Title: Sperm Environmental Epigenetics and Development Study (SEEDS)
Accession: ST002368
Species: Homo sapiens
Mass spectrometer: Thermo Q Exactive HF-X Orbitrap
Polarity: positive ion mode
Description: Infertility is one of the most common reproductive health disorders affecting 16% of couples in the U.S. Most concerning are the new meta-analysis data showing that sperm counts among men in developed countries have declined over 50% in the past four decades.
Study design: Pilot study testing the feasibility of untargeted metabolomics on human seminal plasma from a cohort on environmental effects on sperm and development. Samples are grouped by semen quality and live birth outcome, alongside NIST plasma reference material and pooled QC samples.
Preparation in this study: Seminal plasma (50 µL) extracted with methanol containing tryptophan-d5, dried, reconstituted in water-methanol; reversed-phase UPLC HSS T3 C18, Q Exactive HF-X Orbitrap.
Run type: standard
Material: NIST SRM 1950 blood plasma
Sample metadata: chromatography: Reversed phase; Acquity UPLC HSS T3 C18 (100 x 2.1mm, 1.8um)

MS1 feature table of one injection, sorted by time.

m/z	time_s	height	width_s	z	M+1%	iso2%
245.0783	1044	4.4e5	34	-	-	-
129.9718	1044	4.2e5	17	-	-	-
241.1409	1044	4.1e5	13	-	-	-
156.0014	1044	3.6e5	9	-	-	-
157.0472	1046	1.4e6	76	-	-	-
190.9796	1046	4.7e5	58	-	-	-
135.1017	1046	3.7e5	28	-	-	-
221.0116	1047	4.9e5	16	-	-	-
201.9704	1047	4.7e5	59	-	-	-
184.0734	1054	4.1e6	6	-	-	-
217.1798	1054	5.2e5	42	-	-	-
79.0213	1054	4.9e5	49	-	-	-
85.0648	1054	4.8e5	50	-	-	-
156.9562	1055	6.2e6	68	-	-	-
217.1046	1055	5.3e6	69	-	-	-
266.9983	1055	3.5e6	65	-	-	-
210.0068	1055	2.0e6	47	-	-	-
268.9937	1055	1.6e6	50	-	-	-
244.2634	1055	1.2e6	97	-	-	-
164.0015	1055	7.0e5	71	-	-	-
148.0969	1055	5.8e5	87	-	-	-
161.9807	1055	5.5e5	56	-	-	-
299.9773	1055	5.4e5	54	-	-	-
227.0889	1055	5.4e5	38	-	-	-
141.0910	1055	5.3e5	62	-	-	-
162.9536	1055	4.6e5	70	-	-	-
161.0241	1055	4.2e5	42	-	-	-
123.9930	1057	1.2e7	71	-	-	-
581.4545	1057	2.1e6	11	1	45	-
166.9810	1057	1.9e6	35	-	-	-
215.0890	1057	6.4e5	85	-	-	-
155.9726	1057	6.3e5	64	-	-	-
253.0579	1057	5.8e5	47	-	-	-
113.0709	1057	5.7e5	27	-	-	-
163.9515	1057	5.6e5	66	-	-	-
150.1126	1057	5.6e5	51	-	-	-
213.1460	1057	5.3e5	82	-	-	-
124.9300	1057	4.1e5	58	-	-	-
96.0420	1058	6.1e6	68	-	-	-
199.0941	1058	1.5e6	69	-	-	-
